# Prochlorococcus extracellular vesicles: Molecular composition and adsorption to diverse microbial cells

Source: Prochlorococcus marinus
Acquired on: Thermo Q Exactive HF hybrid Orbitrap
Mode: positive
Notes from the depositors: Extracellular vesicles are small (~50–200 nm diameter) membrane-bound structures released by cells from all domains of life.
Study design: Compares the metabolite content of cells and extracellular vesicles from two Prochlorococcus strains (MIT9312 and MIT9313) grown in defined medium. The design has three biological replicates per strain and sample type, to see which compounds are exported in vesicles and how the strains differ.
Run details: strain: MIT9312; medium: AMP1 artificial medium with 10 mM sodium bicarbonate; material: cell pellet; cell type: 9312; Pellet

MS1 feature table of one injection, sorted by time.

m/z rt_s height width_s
153.113 807 3.9e5 4
156.113 807 3.9e5 5
138.103 807 3.9e5 4
169.108 807 3.8e5 4
117.103 807 3.8e5 4
184.108 807 3.3e5 4
170.092 807 3.2e5 4
158.092 807 3.2e5 4
150.103 807 3.2e5 4
143.082 807 3.1e5 4
113.108 807 3.0e5 4
172.108 807 3.0e5 6
157.108 807 2.8e5 4
144.113 807 2.7e5 4
155.093 807 2.5e5 4
183.124 807 2.5e5 4
99.092 807 2.4e5 4
158.129 807 2.3e5 4
186.124 807 2.3e5 4
167.093 807 2.2e5 110
99.067 807 2.1e5 103
155.129 807 2.0e5 18
165.113 807 1.9e5 4
170.129 807 1.9e5 4
157.097 807 1.8e5 6
199.119 807 1.7e5 4
146.092 807 1.7e5 4
127.098 807 1.6e5 16
171.124 807 1.5e5 4
193.109 807 1.5e5 104
159.113 807 1.4e5 4
113.082 807 1.4e5 6
169.097 807 1.3e5 4
155.118 807 1.2e5 5
182.092 807 1.2e5 4
113.091 807 1.2e5 113
187.108 807 1.1e5 6
180.113 807 1.1e5 9
207.124 807 1.0e5 7
183.088 807 9.4e4 8
338.065 807 9.1e4 9
153.102 807 8.9e4 27
171.088 807 8.0e4 5
194.104 807 7.6e4 112
209.103 807 7.2e4 11
239.149 807 6.6e4 25
102.075 807 6.2e4 110
113.046 807 6.1e4 12
252.145 807 5.4e4 8
302.925 808 6.1e4 62
500.949 808 5.6e4 57
270.012 809 7.1e4 86
365.060 809 6.6e4 24
164.034 809 6.2e4 87
223.021 810 1.7e5 81
314.997 810 1.3e5 88
394.007 810 8.8e4 81
498.951 810 7.3e4 61
439.995 810 7.2e4 48
584.088 810 6.4e4 11
225.021 811 5.1e5 93
200.042 811 3.4e5 94
219.989 811 2.9e5 79
231.983 811 2.3e5 85
314.002 811 1.3e5 86
208.039 811 1.2e5 108
199.006 811 1.1e5 91
324.033 811 1.1e5 20
222.057 811 9.6e4 92
282.014 811 8.7e4 8
240.986 811 8.2e4 69
405.009 811 7.1e4 7
232.984 811 6.4e4 80
456.959 811 5.6e4 61
194.059 812 1.8e5 113
124.004 812 5.5e4 92
112.062 813 6.7e4 19
209.026 813 6.0e4 88
130.061 814 9.8e4 105
276.155 814 6.2e4 13
183.073 815 9.2e4 110
410.123 815 7.5e4 21
295.978 815 6.0e4 66
146.118 815 5.5e4 100
119.082 816 6.0e5 37
237.954 816 7.9e4 61
566.086 816 6.5e4 9
544.118 817 1.3e5 9
352.980 818 7.7e4 88
663.095 819 3.1e5 10
97.992 819 2.1e5 111
259.092 819 1.0e5 10
143.120 819 5.4e4 34
318.112 820 1.2e5 93
150.051 820 8.6e4 107
685.064 820 8.2e4 8
680.121 820 6.5e4 12
366.096 820 5.4e4 8
128.954 820 2.9e5 90
284.134 820 6.7e4 9
123.067 821 2.8e5 238
219.005 821 2.7e5 36
153.033 821 1.9e5 114
253.965 821 1.5e5 67
111.067 822 1.9e5 116
157.170 826 2.9e5 39
150.066 826 5.5e4 54
255.046 827 1.0e5 24
259.255 827 5.3e4 34
183.078 829 1.0e5 99
282.101 829 5.9e4 24
355.045 830 6.7e4 16
354.043 834 3.2e5 18
340.960 834 1.0e5 10
223.945 834 9.8e4 10
376.025 834 7.7e4 17
339.926 834 6.1e4 8
341.994 834 5.7e4 9
226.976 834 5.7e4 9
282.970 835 3.0e5 10
281.936 835 9.2e4 11
473.964 835 6.9e4 9
242.977 835 6.6e4 10
427.061 835 5.7e4 6
224.979 836 3.9e5 10
284.004 836 3.7e5 10
327.993 836 9.6e4 10
299.981 836 9.3e4 11
348.967 837 1.4e5 11
313.029 837 1.3e5 12
442.883 837 1.2e5 4
452.011 837 1.1e5 11
364.065 838 6.3e5 11
219.187 838 1.0e5 115
401.869 838 9.1e4 5
273.037 839 6.2e5 18
292.014 839 5.1e5 32
319.114 839 2.8e5 5
291.047 839 2.5e5 15
270.279 839 2.2e5 502
391.284 839 1.3e5 31
540.852 839 1.1e5 31
525.978 839 9.9e4 7
396.914 839 3.6e5 33
237.016 839 3.2e5 20
204.995 839 3.2e5 28
276.196 839 1.7e5 33
152.057 839 1.4e5 14
240.108 839 1.2e5 12
255.026 839 1.1e5 16
290.063 839 6.5e4 24
259.092 839 6.5e4 14
222.008 839 6.3e4 23
462.929 840 1.2e5 24
218.975 841 2.4e5 27
115.557 841 1.3e5 24
308.074 841 6.0e4 28
369.955 841 5.4e4 15
221.008 842 4.5e5 28
252.977 842 3.6e5 19
94.546 842 2.0e5 21
367.971 842 1.9e5 18
293.991 842 1.7e5 19
249.020 842 1.6e5 12
765.494 842 1.4e5 6
880.488 842 1.3e5 9
179.010 842 1.1e5 19
483.899 842 1.0e5 14
448.899 842 9.5e4 12
551.873 842 9.4e4 23
650.500 842 8.8e4 8
115.059 842 8.5e4 36
702.860 842 8.4e4 28
626.889 842 8.1e4 28
134.027 842 7.7e4 13
512.897 842 7.3e4 27
139.039 842 7.0e4 23
462.979 842 6.3e4 8
498.863 842 5.9e4 22
409.932 842 5.6e4 12
279.961 842 5.4e4 19
365.011 843 6.2e5 11
292.942 843 5.9e5 19
481.903 843 5.8e5 14
294.975 843 5.6e5 17
262.034 843 5.6e5 27
420.901 843 5.2e5 30
575.977 843 4.4e5 9
366.909 843 3.7e5 17
407.936 843 3.6e5 16
135.024 843 3.3e5 14
711.891 843 3.1e5 11
699.908 843 2.7e5 12
535.895 843 2.4e5 20
367.958 843 2.2e5 15
336.002 843 1.8e5 19
122.547 843 1.7e5 31
584.913 843 1.7e5 13
482.966 843 1.5e5 17
250.026 843 1.5e5 12
711.991 843 1.4e5 9
598.892 843 1.3e5 14
609.863 843 1.2e5 21
94.547 843 1.1e5 56
596.995 843 1.1e5 9
766.493 843 1.1e5 9
713.888 843 1.0e5 10
513.893 843 9.6e4 28
815.858 843 9.0e4 27
827.947 843 8.8e4 10
223.005 843 7.9e4 26
116.001 843 7.3e4 12
280.958 843 6.4e4 17
600.889 843 6.2e4 16
625.840 843 6.1e4 18
368.905 843 5.6e4 11
817.852 843 5.4e4 27
134.025 843 5.4e4 12
494.869 844 5.8e5 27
461.928 844 4.1e5 22
596.897 844 3.9e5 12
470.882 844 3.5e5 30
460.983 844 3.0e5 8
469.918 844 2.8e5 14
368.942 844 2.2e5 16
597.959 844 1.8e5 17
395.950 844 1.7e5 17
463.925 844 1.7e5 25
364.013 844 1.6e5 12
814.902 844 1.3e5 9
345.989 844 1.3e5 10
712.953 844 1.1e5 18
232.991 844 1.0e5 12
678.887 844 1.0e5 11
826.885 844 9.8e4 13
690.971 844 9.7e4 8
577.973 844 8.7e4 8
581.865 844 8.5e4 29
321.983 844 8.1e4 17
826.984 844 7.2e4 6
510.846 844 6.7e4 28
397.914 844 6.3e4 34
409.969 844 5.9e4 15
338.924 844 5.5e4 39
144.982 845 5.9e5 344
277.103 845 5.5e5 18
137.983 845 2.4e5 22
511.895 845 2.2e5 27
700.866 845 1.5e5 28
301.028 845 1.0e5 12
135.032 845 7.2e4 12
398.910 846 9.3e4 32
161.970 847 1.3e5 26
203.998 849 2.5e5 28
266.042 849 5.6e4 12
225.016 850 4.5e5 18
140.011 850 3.0e5 18
98.985 850 1.9e5 16
278.063 851 5.1e5 19
207.005 851 2.1e5 16
109.029 851 9.2e4 24
261.997 851 8.1e4 27
284.053 851 6.2e4 17
339.345 851 6.1e4 31
127.039 852 3.6e5 18
243.026 852 3.3e5 22
585.877 852 1.2e5 28
261.037 853 3.8e5 20
422.000 853 2.0e5 24
495.968 853 1.4e5 21
146.980 853 2.6e5 102
126.055 853 1.0e5 34
393.057 853 6.3e4 15
610.962 854 6.3e4 22
340.081 855 1.8e5 11
283.019 856 1.4e5 28
263.087 857 2.3e5 20
290.098 857 6.7e4 13
338.342 858 2.1e5 33
427.095 858 8.2e4 31
110.060 859 1.2e5 90
223.977 859 8.2e4 29
541.937 860 6.7e4 26
126.077 860 6.1e4 37
268.014 861 3.2e5 34
516.851 861 9.9e4 20
353.937 861 8.8e4 16
562.833 861 6.4e4 17
391.094 861 6.2e4 21
587.453 861 5.9e4 132
130.123 861 5.8e4 96
509.952 861 5.6e4 28
322.946 862 3.1e5 43
226.180 862 8.4e4 311
499.824 862 8.0e4 23
542.848 862 5.6e4 29
183.965 863 1.2e5 45
444.032 863 8.8e4 11
475.837 863 7.6e4 18
324.943 863 7.1e4 39
312.040 864 4.1e5 10
363.960 865 1.5e5 27
590.089 865 1.0e5 11
142.938 865 7.7e4 37
603.847 865 6.3e4 36
323.948 865 6.0e4 42
165.077 865 5.5e4 30
404.987 866 1.3e5 43
142.119 866 6.4e4 15
442.883 867 1.3e5 13
281.920 867 6.9e4 43
173.140 868 1.4e5 23
401.869 868 8.7e4 22
384.934 869 1.1e5 25
344.916 870 6.0e4 16
286.001 871 1.2e5 34
226.976 871 8.9e4 31
406.916 871 5.7e4 19
119.082 873 5.0e5 28
324.033 873 9.4e4 35
242.977 873 6.3e4 38
385.943 873 5.4e4 19
348.967 875 1.7e5 33
223.945 875 1.4e5 30
299.981 875 1.3e5 33
282.970 876 3.6e5 30
266.006 876 1.2e5 39
284.967 876 1.1e5 29
325.030 876 1.1e5 38
281.936 876 1.1e5 31
357.972 876 5.8e4 27
224.979 877 4.8e5 35
284.004 877 4.4e5 34
327.993 877 1.2e5 34
340.960 878 1.3e5 31
167.062 878 6.2e4 421
342.958 878 5.6e4 35
354.043 878 5.4e4 32
225.207 879 1.8e5 439
283.970 879 9.5e4 30
164.921 879 6.0e4 49
298.947 879 6.7e4 32
341.961 879 6.3e4 28
245.005 879 5.5e4 26
473.964 880 9.0e4 26
341.994 881 8.4e4 29
126.077 882 5.7e4 80
339.926 884 7.0e4 28
356.076 888 9.9e4 10
166.082 891 1.0e5 111
144.113 891 5.9e4 91
116.082 892 6.2e5 51
300.129 893 6.1e4 9
606.085 896 2.1e5 9
195.025 896 1.1e5 25
143.067 896 7.9e4 139
444.032 897 6.8e4 11
628.053 897 5.8e4 11
236.052 898 9.8e4 25
217.007 898 8.0e4 20
274.997 898 7.0e4 27
310.009 899 1.4e5 13
253.016 900 9.5e4 22
292.982 900 5.8e4 11
126.041 904 7.5e4 436
636.095 905 8.2e4 9
112.062 905 5.6e4 84
183.073 906 8.7e4 301
718.280 907 2.1e5 11
318.112 908 1.5e5 96
306.075 910 8.1e4 10
365.049 911 8.4e4 16
308.091 913 4.2e5 10
324.015 913 1.9e5 10
128.118 915 2.0e5 75
87.075 918 5.5e4 93
203.150 920 2.5e5 14
196.017 922 7.0e4 85
275.091 926 6.4e4 143
182.032 934 6.5e5 390
184.030 934 2.0e5 249
155.129 935 6.2e4 121
209.052 936 9.9e4 303
528.354 936 8.0e4 404
164.034 936 5.8e4 82
183.033 940 5.7e4 223
367.094 941 6.8e4 48
598.068 944 7.3e4 11
101.108 944 7.0e4 135
744.084 950 9.1e4 83
129.070 952 5.4e4 91
152.039 955 7.0e4 420
104.090 957 5.4e4 8
575.003 959 5.8e4 66
428.037 965 3.0e5 71
491.033 965 2.6e5 77
82.014 968 3.2e5 472
127.098 970 2.0e5 229
106.087 971 1.3e5 481
164.034 978 6.3e4 77
